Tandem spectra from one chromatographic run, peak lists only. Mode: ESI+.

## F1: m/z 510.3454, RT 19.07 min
457.2940 100
458.2990 33
339.2697 16
441.2911 14
439.2816 13
493.3058 11
459.3083 11
440.2904 10
105.0565 7
411.2560 7
340.2705 6
476.2985 6
455.3062 6
508.3329 6
460.3062 5
107.0841 5
109.0981 4
95.0839 4
357.2654 4
321.2552 3
355.2386 3
266.0964 3

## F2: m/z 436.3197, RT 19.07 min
351.2296 100
369.2417 51
365.2832 45
383.2941 31
387.2518 27
352.2331 22
401.2857 18
370.2428 15
105.0663 13
283.1968 10
351.3394 10
389.2683 9
313.2122 8
367.2625 7
333.2191 7
368.2528 7
109.1014 7
327.2043 7
95.0760 7
402.3051 6
385.2703 6
267.1638 6

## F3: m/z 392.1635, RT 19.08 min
326.2556 100
372.2589 99
354.2531 58
275.0927 54
373.2647 47
325.2582 31
327.2594 28
336.2399 22
119.0804 21
276.0938 20
355.2580 18
105.0668 15
357.2437 14
356.2751 14
371.2574 12
107.0841 12
309.2559 11
106.0715 10
308.2335 9
145.0943 9
317.2327 8
95.0780 8

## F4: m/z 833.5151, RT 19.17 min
445.2532 100
446.2650 65
447.2543 20
429.2711 11
411.2498 10
417.2374 4
448.2538 4
427.2517 4
449.1891 4
301.2228 3
371.2567 3
345.1913 3
431.1981 3
818.3803 3
442.2644 3
447.0670 3
358.3410 2
444.2731 2
443.2672 2
402.1914 2
748.4292 2
448.1443 2

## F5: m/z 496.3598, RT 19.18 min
443.3120 100
444.3185 25
335.2354 18
461.3231 17
353.2432 17
425.3083 16
462.3236 9
371.2499 9
426.3068 5
95.0791 4
354.2498 4
105.0696 4
479.3331 4
458.3115 4
337.2462 3
108.0470 3
107.0796 3
355.2601 3
336.2296 3
356.2574 3
338.2554 3
325.2514 2

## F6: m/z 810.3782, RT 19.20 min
424.3236 100
353.2657 71
371.2712 67
431.1955 45
345.1604 34
425.3298 32
518.2323 32
795.3465 30
406.2889 25
603.2651 25
363.1682 24
389.2967 22
708.3109 21
346.1489 21
325.2546 20
411.2467 19
793.3622 18
372.2541 17
517.2289 16
604.2708 16
354.3046 16
690.3066 15

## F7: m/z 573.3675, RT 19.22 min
573.3654 100
392.2970 22
394.3101 12
539.3408 12
555.3638 11
395.3000 6
355.2614 6
393.2916 5
556.3738 5
107.0419 4
411.3074 4
116.0484 4
109.0908 4
102.0495 3
166.0425 3
557.3875 3
96.0845 3
335.2327 3
540.3395 3
401.3253 3
310.7897 3
410.3121 2

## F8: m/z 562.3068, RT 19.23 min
560.2312 100
562.3132 92
527.3091 73
524.2627 67
371.2566 63
509.2886 56
347.0808 54
547.3271 49
109.1021 47
355.2776 47
454.3332 46
429.2936 44
311.1972 43
529.2698 41
275.1542 40
545.2717 40
530.2095 39
95.0886 38
463.2179 37
138.0332 36
493.3136 35
374.2688 34

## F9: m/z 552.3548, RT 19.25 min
517.3156 100
355.2647 89
550.3491 76
373.2696 38
552.3513 33
499.3060 25
535.3184 25
337.2509 23
518.3099 21
356.2686 13
532.3354 12
142.0652 11
514.3163 10
533.3392 10
97.0299 10
501.3127 10
374.2763 9
107.0803 7
95.0810 7
115.0513 7
519.3079 7
338.2555 6

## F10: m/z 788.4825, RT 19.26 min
788.4730 100
411.2480 78
105.0688 67
771.4642 22
397.2159 18
549.3019 16
772.4331 15
385.2219 15
349.1633 14
359.1321 13
313.1797 13
353.2314 12
184.0982 12
510.2636 12
620.3141 12
369.1420 11
135.0661 11
615.1420 11
328.1510 10
335.0776 10
547.2930 10
123.1147 10

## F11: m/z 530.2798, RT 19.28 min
126.0353 100
514.3020 29
512.2836 20
381.3141 17
105.0630 15
107.0496 15
98.0015 14
355.2777 13
434.3597 11
450.1167 10
351.2249 9
515.2997 9
382.3062 9
369.2355 9
399.3211 9
475.2893 8
315.2139 8
354.2484 8
109.1004 8
528.4067 8
127.0340 7
260.0611 7

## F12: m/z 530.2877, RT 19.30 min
530.2949 100
126.0359 19
512.2838 6
98.0023 4
99.0230 4
107.0463 3
119.0823 3
514.2944 2
313.2772 2
117.0584 2
355.2632 2
369.2467 2
399.3317 2
528.3607 2
381.3155 2
513.2820 1
527.2889 1
103.0486 1
371.2549 1
528.2477 1
142.0264 1
339.2825 1

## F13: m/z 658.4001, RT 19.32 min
387.2738 100
369.2617 39
639.3702 24
388.2721 23
270.0388 16
513.3132 14
656.3962 14
105.0669 13
640.3773 13
109.0273 11
370.2557 9
624.2963 9
267.1736 9
531.3172 9
601.7368 8
642.3903 8
134.0984 7
271.1550 7
641.3893 7
463.7512 6
271.0437 6
583.3017 6

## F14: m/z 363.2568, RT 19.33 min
281.2486 100
283.1313 93
105.0609 90
269.1859 90
292.1307 85
133.1073 82
113.0289 80
317.1046 77
333.0627 77
299.0828 75
293.2079 73
327.1808 73
329.3078 70
344.2981 68
135.1170 67
301.2254 67
345.2319 67
111.1139 65
251.1665 65
333.1759 60
123.1172 58
315.1085 58

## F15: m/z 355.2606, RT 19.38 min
311.0843 100
355.2618 66
329.0930 42
337.2386 20
353.2516 19
310.0764 16
283.0999 13
256.0852 13
338.2353 12
107.0440 11
91.0509 11
335.2380 11
105.0704 10
265.0779 9
277.2009 8
285.2109 7
338.1264 7
284.0837 7
301.2611 7
319.2296 7
134.0642 7
265.1656 7

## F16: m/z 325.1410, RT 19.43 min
307.1339 100
265.1215 65
289.1202 32
109.0619 18
266.1194 17
105.0320 16
119.0414 15
105.0713 14
308.1649 14
287.7621 12
128.0681 11
103.0509 11
312.2826 11
107.0437 10
116.0440 10
274.1078 10
109.1121 10
129.0456 9
264.1758 9
60.0635 9
291.2006 9
98.9808 8

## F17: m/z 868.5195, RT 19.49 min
416.2121 100
415.2108 100
433.2357 57
119.0843 43
437.1893 38
432.2322 38
417.2138 30
120.0861 13
434.2357 13
455.3059 13
454.3102 11
136.0806 10
454.1722 8
457.2381 7
135.0844 7
353.2517 6
401.2619 6
453.1565 6
418.2117 5
355.2683 5
455.2015 5
415.9577 4

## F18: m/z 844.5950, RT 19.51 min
454.3133 100
415.2121 79
455.3208 65
355.2599 48
356.2670 46
459.2719 39
402.2701 23
119.0863 21
456.3321 17
416.2151 16
401.2617 15
413.2682 14
374.2732 13
357.2639 10
337.2428 10
411.2507 8
437.1816 8
460.2665 7
438.1971 6
281.1316 5
295.1128 5
135.0887 4

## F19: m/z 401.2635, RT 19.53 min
355.2628 100
343.2985 29
356.2689 27
401.2595 12
337.2513 11
344.3067 11
91.0470 10
119.0815 10
93.0653 9
105.0748 8
319.2367 7
309.2147 7
121.1033 6
381.3099 6
361.2989 6
385.2804 6
107.0851 6
386.1305 5
399.3327 5
349.2057 5
295.2476 4
344.1280 4

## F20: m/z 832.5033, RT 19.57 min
832.4998 100
121.0626 31
360.1504 28
445.2519 25
437.1961 23
106.0760 20
415.2452 18
444.2828 17
445.1188 16
413.2612 15
712.4048 15
443.1864 15
454.3014 14
816.4658 14
490.2030 13
274.1530 13
105.0865 13
430.2548 13
336.0917 12
296.1107 12
441.2419 12
276.0680 11

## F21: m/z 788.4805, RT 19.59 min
788.4784 100
105.0687 38
771.4604 17
411.2529 13
399.2425 10
772.4728 8
121.0604 6
309.1949 6
413.2696 6
400.1929 5
437.1907 5
485.3260 5
688.2549 5
360.1241 4
412.1613 4
629.4197 4
269.1632 4
356.2865 4
563.7150 4
103.0502 4
754.4196 4
661.0332 4

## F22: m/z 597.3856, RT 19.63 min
595.3220 100
371.2580 84
174.1024 77
130.0638 74
353.2524 68
117.0713 57
561.3516 48
392.0580 46
134.0595 45
543.3614 45
97.0596 43
105.0707 43
411.2457 42
402.7306 41
552.3522 41
339.2664 36
579.1738 35
576.3258 34
185.7798 33
323.2888 33
429.2710 33
108.0337 32

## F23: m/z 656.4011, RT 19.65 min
656.3938 100
639.3692 92
105.0711 65
121.0609 31
640.3803 21
270.0268 17
313.1787 17
411.2405 14
103.0547 14
353.2383 14
269.1481 13
654.3565 13
535.3124 12
429.2574 12
315.1797 9
489.2872 9
385.2619 8
445.2519 8
270.1528 7
466.1740 7
490.2793 7
551.3072 7

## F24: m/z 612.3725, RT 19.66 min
105.0691 100
595.3451 93
596.3557 57
612.3719 47
610.4368 31
313.1830 25
491.2903 24
121.0665 23
609.4346 21
291.2062 19
269.1574 16
401.2411 16
133.0809 14
463.3165 12
429.2515 12
597.3647 11
579.3518 11
355.2509 11
119.0944 10
314.1805 9
373.2808 9
107.0910 9

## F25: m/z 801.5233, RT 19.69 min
411.2503 100
413.2590 59
412.2521 55
414.2648 40
415.2382 10
371.2527 9
397.0625 9
385.2903 9
417.2871 9
394.2319 9
406.2745 7
306.0898 7
772.3145 7
785.5063 7
265.2454 7
395.7623 7
312.0931 7
145.0441 7
465.3116 7
367.1502 6
306.2307 6
110.1061 6

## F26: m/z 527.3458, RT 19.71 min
527.3501 100
491.3263 29
509.3411 15
492.3261 12
105.0691 10
510.3345 9
335.2389 9
353.2449 8
121.0739 7
317.2178 6
473.3048 6
313.2783 6
357.2665 5
354.2560 5
139.0856 5
475.3270 5
525.3264 4
95.0814 4
336.2399 3
117.0485 3
109.0879 3
403.2333 3

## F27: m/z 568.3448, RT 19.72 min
105.0677 100
551.3268 75
447.2586 45
568.3484 40
121.0643 37
106.0705 32
552.3491 28
313.1957 24
534.3644 19
359.2523 19
130.0641 18
269.1465 18
445.2598 16
355.2575 14
310.2249 13
353.2305 13
448.2639 12
354.2436 12
531.3492 12
513.2855 11
372.2731 11
391.1606 11

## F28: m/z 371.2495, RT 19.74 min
353.2485 100
355.2658 63
335.2333 56
354.2444 32
107.0844 28
91.0468 23
105.0691 22
336.2335 21
119.0814 14
317.2191 12
283.2005 9
369.3875 9
301.2258 9
325.2498 7
121.0998 7
297.1982 7
295.1976 7
337.2458 7
369.2776 7
293.2025 7
311.2104 6
109.0928 6

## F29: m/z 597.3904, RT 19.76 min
174.0908 100
597.3820 96
355.2610 67
293.2025 60
144.0758 57
313.2140 57
525.2821 57
545.3129 55
130.0602 52
310.2331 49
300.1961 44
542.2894 44
353.2262 42
342.1607 41
92.0555 40
513.2531 38
356.2847 37
389.1199 37
323.1687 36
559.3182 36
113.0567 35
534.2841 34

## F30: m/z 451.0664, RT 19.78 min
381.3063 100
91.0484 91
367.0103 71
417.3321 60
398.3090 59
118.0443 57
397.3044 54
102.0863 49
109.0956 45
451.0645 41
379.2873 37
160.0728 33
108.9972 30
415.3214 30
285.1832 27
401.2783 27
399.3243 26
436.3165 26
307.1582 25
387.1327 25
136.0799 25
413.2953 23

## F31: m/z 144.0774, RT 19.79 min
113.0265 100
114.0342 38
112.0197 28
126.0540 23
125.9696 17

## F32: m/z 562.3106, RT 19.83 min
562.3118 100
546.3121 17
372.2619 11
544.3036 11
371.2614 9
357.2753 9
511.3041 7
353.2444 7
399.3167 7
118.0621 6
560.3198 6
369.2627 6
547.3210 5
493.3104 5
337.1077 5
95.0763 5
311.2051 5
341.2460 5
165.0901 5
335.2301 4
412.2597 4
430.0934 4

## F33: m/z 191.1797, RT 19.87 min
91.0492 100
105.0693 68
107.0872 56
115.0562 46
121.1000 40
95.0858 35
119.0846 33
122.1027 24
117.0660 23
116.0620 16
92.0513 14
108.0902 14
90.9689 7
94.0103 5
106.1103 4
107.0276 4
92.1211 3

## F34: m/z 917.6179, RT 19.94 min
372.2560 100
371.2552 71
373.2678 70
491.2729 41
354.2464 23
355.2523 22
353.2466 15
510.3237 14
313.2846 13
358.2816 12
389.2668 12
390.2899 11
326.1466 11
509.2617 10
528.2863 9
360.2742 9
497.2589 9
374.2727 8
527.2947 8
529.3137 8
359.2979 7
496.3155 7

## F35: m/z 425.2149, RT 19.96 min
280.1434 100
308.1367 38
371.2574 27
266.1266 27
281.1477 12
353.2452 10
294.1241 10
185.0712 6
425.2173 5
389.2626 4
309.1436 3
295.1978 3
372.2383 3
141.0544 3
262.1414 2
264.1141 2
267.1377 2
107.0774 2
379.6780 2
105.0699 2

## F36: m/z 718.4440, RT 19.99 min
326.1498 100
280.1437 38
327.1538 24
281.1491 7
328.1482 2

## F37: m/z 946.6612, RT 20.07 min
466.3229 100
465.3164 94
353.2500 61
467.3241 49
354.2534 48
429.2984 47
430.2984 39
372.2633 35
483.3464 31
930.6458 29
431.3062 29
371.2571 25
931.6536 20
487.3008 18
335.2335 15
355.2497 15
482.3426 15
356.2534 11
448.3243 10
932.6295 9
484.3570 9
336.2387 8

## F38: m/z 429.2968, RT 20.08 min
353.2536 100
117.0649 66
293.2043 64
427.3563 45
99.0361 40
365.1104 38
131.0834 36
427.1414 35
255.0816 32
187.0870 31
119.0804 29
107.0815 28
341.2369 27
356.2576 26
261.1802 25
312.0959 25
149.1075 24
401.1662 24
130.0362 23
359.1086 23
394.2924 23
321.2287 23

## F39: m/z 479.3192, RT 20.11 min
369.2629 100
429.2989 27
370.2684 27
387.2769 27
353.2483 24
95.0804 14
109.0281 13
371.2627 12
388.2729 8
97.0238 7
447.3103 6
109.1011 6
355.2693 6
145.0548 5
299.2496 5
105.0735 5
123.1175 4
97.0972 4
127.0382 4
107.0862 4
111.1174 4
465.3231 4

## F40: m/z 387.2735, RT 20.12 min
369.2706 100
109.0317 29
353.2439 18
371.2599 17
370.2794 17
97.0247 16
95.0825 15
105.0689 15
99.0423 11
109.0995 11
123.1088 8
335.2236 7
96.0846 7
111.1138 7
367.0898 6
131.0385 6
297.1919 6
285.2247 5
357.2708 5
369.0545 5
125.0246 5
145.1008 5

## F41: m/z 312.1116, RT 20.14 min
312.1112 100
140.0462 23
167.0622 11
141.0558 4
185.0702 4
213.0629 3
100.0746 2
254.2742 2
277.2065 2
166.1217 2
91.0517 2
114.0283 1
164.1605 1
285.1096 1
294.1340 1
268.2093 1
110.0674 1
159.0562 1
294.2381 1
113.0339 1
267.0620 1
142.0158 1

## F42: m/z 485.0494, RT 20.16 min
91.0515 100
118.0384 98
259.0132 57
355.2676 53
429.3084 52
353.2459 45
367.0085 42
92.0538 29
104.0139 28
136.0742 25
371.2497 24
335.2301 21
430.3047 20
391.3386 20
447.3050 18
109.0135 17
448.3006 15
431.2975 14
421.1064 12
354.2434 12
468.2688 12
482.3314 12

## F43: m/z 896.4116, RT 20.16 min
346.1562 100
432.2027 96
777.3294 91
347.1725 87
518.2256 86
880.3980 73
536.2606 70
604.2695 69
277.1487 57
863.5108 57
414.3241 56
471.2122 56
458.2548 53
557.2070 49
780.5200 48
403.1753 47
453.1776 47
411.2830 46
457.2882 46
479.3119 46
566.1173 46
578.2821 46

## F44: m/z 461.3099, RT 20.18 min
266.1278 100
267.1265 34
294.1248 33
411.2826 18
299.2456 13
295.1238 11
459.3042 10
407.2845 9
109.1034 9
369.2667 9
424.2905 8
185.0777 8
443.2915 8
405.2732 7
461.3068 7
271.2172 7
446.2663 7
315.1125 6
268.1273 6
274.1273 6
123.1105 6
374.1215 6

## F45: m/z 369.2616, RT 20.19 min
335.2389 100
353.2461 97
91.0532 25
105.0774 25
101.0591 23
285.1389 20
292.0464 19
107.0781 18
294.2074 18
103.0470 18
280.2213 18
311.0156 17
99.0471 17
106.0668 17
297.1860 17
272.2111 17
338.1268 17
367.1734 17
117.0695 16
331.0572 16
279.1192 16
353.3703 16

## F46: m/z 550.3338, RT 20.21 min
497.2897 100
498.2911 25
550.3284 19
353.2454 19
335.2399 12
480.2816 8
499.3029 8
533.3130 6
355.2630 5
479.2686 5
369.2603 5
317.2327 4
465.2751 4
107.0811 4
354.2415 4
119.0830 3
534.3299 3
514.3148 3
131.0774 3
447.2443 3
513.2661 3
515.2998 3

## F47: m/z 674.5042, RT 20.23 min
674.5020 100
657.4742 52
291.2184 31
407.2993 29
658.4726 27
367.2681 19
347.2102 17
671.4401 17
289.1292 13
421.2719 12
371.2542 12
373.2627 12
284.0811 11
105.0808 10
542.3912 10
117.0986 10
465.3389 9
255.0552 9
659.3885 9
133.0975 8
609.3347 8
269.2572 8

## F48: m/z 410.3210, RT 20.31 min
357.2774 100
358.2791 26
339.2680 9
107.0836 5
119.0849 3
340.2664 3
105.0703 3
321.2640 2
95.0803 2
375.2914 2
359.2856 2

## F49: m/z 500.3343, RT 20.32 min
500.3374 100
482.3265 38
108.0437 23
483.3261 15
357.2827 13
464.3208 9
107.0864 5
126.0581 5
465.3058 3
109.0430 3
484.3302 3
110.0569 2
105.0696 2
358.2796 2
339.2770 2
355.2632 2
353.2532 2
91.0558 2
436.2347 1
446.3183 1
121.0972 1
337.2520 1

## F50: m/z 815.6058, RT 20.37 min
387.2899 100
369.2772 86
388.2923 61
370.2820 42
405.2946 22
406.2993 13
424.3194 12
389.2943 9
337.2553 8
423.3146 6
371.2695 6
115.0742 6
319.2376 5
338.2560 5
425.2034 4
107.0832 4
357.2793 3
320.2511 3
358.2829 3
275.2038 2

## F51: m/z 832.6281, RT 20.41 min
440.3365 100
369.2787 83
441.3369 77
370.2809 62
387.2875 55
388.2893 39
405.3011 20
442.3383 16
406.2940 13
816.5947 12
371.2863 11
423.3137 10
424.3183 8
337.2553 8
319.2446 7
389.2901 6
338.2497 4
320.2535 3
355.2568 3
817.6154 3
115.0712 3
407.2895 2

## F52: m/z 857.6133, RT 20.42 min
465.3183 100
466.3250 95
353.2516 44
372.2606 39
371.2606 36
467.3307 34
354.2452 33
448.3170 27
429.3015 27
430.3029 25
447.3089 22
355.2553 19
336.2344 17
373.2640 11
335.2367 9
468.3232 9
318.2247 7
325.2463 6
313.2057 6
440.3314 5
431.2957 5
438.3186 5

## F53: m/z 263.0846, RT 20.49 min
140.0504 100
115.0345 19
113.0350 18
142.0577 15
96.0728 13
114.0341 13
116.0637 13
159.0635 12
168.0590 12
141.0602 11
185.0616 10
117.0427 9
167.1411 4
109.0588 3

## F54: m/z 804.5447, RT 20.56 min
414.2698 100
413.2675 96
415.2721 35

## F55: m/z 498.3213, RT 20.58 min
498.3209 100
108.0439 24
480.3145 10
355.2651 7
126.0571 5
337.2486 5
373.2749 4
110.0575 4
105.0713 3
356.2671 2
107.0850 2
481.3146 1
133.0983 1
95.0841 1
109.0957 1
319.2332 1
357.2673 1
374.2741 1
109.0460 1
338.2596 1
91.0511 1
106.0829 1

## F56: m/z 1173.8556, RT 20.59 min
355.2626 100
373.2720 78
783.5745 51
781.5673 50
357.2791 50
780.5732 37
784.5807 30
782.5704 29
356.2657 23
374.2777 20
763.5422 17
337.2506 16
785.5702 14
358.2815 11
764.5638 11
765.5551 7
339.2682 6
375.2785 6
786.5419 4
338.2562 4
408.3141 3
787.5598 2

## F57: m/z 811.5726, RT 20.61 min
385.2737 100
386.2771 57
403.2815 14
367.2627 10
404.2864 10
387.2809 9
335.2365 8
353.2486 6
421.2991 5
368.2665 4
336.2398 4
354.2484 4
422.2918 4
373.2691 3
355.2600 3
811.5726 3

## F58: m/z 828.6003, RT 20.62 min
438.3220 100
439.3251 67
385.2747 53
386.2776 37
440.3282 12
353.2483 8
335.2387 7
387.2802 7
367.2652 6
368.2610 5
354.2479 5
336.2418 5
355.2598 2
441.3201 2
403.2795 2

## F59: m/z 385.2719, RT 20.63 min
385.2710 100
335.2363 19
353.2437 14
367.2642 12
119.0827 8
315.2316 6
107.0829 6
336.2452 5
368.2561 5
121.0980 4
369.2643 4
354.2527 4
91.0524 4
317.2202 4
105.0646 3
115.0781 3
337.2430 2
311.2314 2
293.2044 2
273.1956 2
270.1995 2
95.0878 2

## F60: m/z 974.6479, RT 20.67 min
584.3580 100
585.3654 96
387.2753 87
388.2773 62
408.3113 45
409.3152 37
586.3691 31
369.2654 30
589.3217 28
355.2605 18
373.2731 17
356.2625 16
337.2567 15
370.2690 13
351.2502 12
389.2803 9
374.2802 9
405.2810 9
410.3051 8
127.0366 7
338.2553 7
97.0244 7

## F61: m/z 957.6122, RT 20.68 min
387.2738 100
388.2766 90
373.2662 25
355.2663 23
370.2679 23
369.2662 21
389.2790 19
374.2774 18
97.0284 16
356.2650 16
760.5402 13
351.2604 11
127.0361 10
550.3269 10
779.5722 10
357.2819 8
778.5538 8
761.5468 7
569.2698 5
554.3506 5
109.0310 5
109.0966 5

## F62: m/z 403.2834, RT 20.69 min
385.2724 100
353.2520 35
367.2725 29
386.2758 17
387.2736 16
335.2282 15
105.0648 13
354.2508 12
355.2648 12
369.1235 12
95.0846 10
295.2091 9
283.2814 8
315.2339 8
307.2280 7
327.2300 7
119.0911 6
131.0869 6
369.2703 6
337.2647 6
401.1666 6
401.4252 5

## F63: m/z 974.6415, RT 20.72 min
387.2716 100
584.3619 91
585.3676 79
408.3097 59
409.3127 57
388.2791 48
589.3194 40
369.2623 30
586.3638 29
355.2595 27
370.2638 15
405.2857 11
356.2612 11
373.2689 9
389.2832 8
587.3559 7
127.0380 7
374.2903 7
351.2460 6
337.2539 6
357.2722 5
338.2476 5

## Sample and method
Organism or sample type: Bacteria (unidentified marine isolate)
Instrument: micrOTOF-Q II
Study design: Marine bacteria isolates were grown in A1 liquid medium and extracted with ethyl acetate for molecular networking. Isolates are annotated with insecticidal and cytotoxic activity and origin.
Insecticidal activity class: C
Medium: A1 liquid medium
Extract: ethyl acetate
Material: bacterial culture extract
Method: C18 reverse phase, ESI positive, micrOTOF-Q II
Dataset: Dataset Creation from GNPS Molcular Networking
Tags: Marine, Bacteria
MassIVE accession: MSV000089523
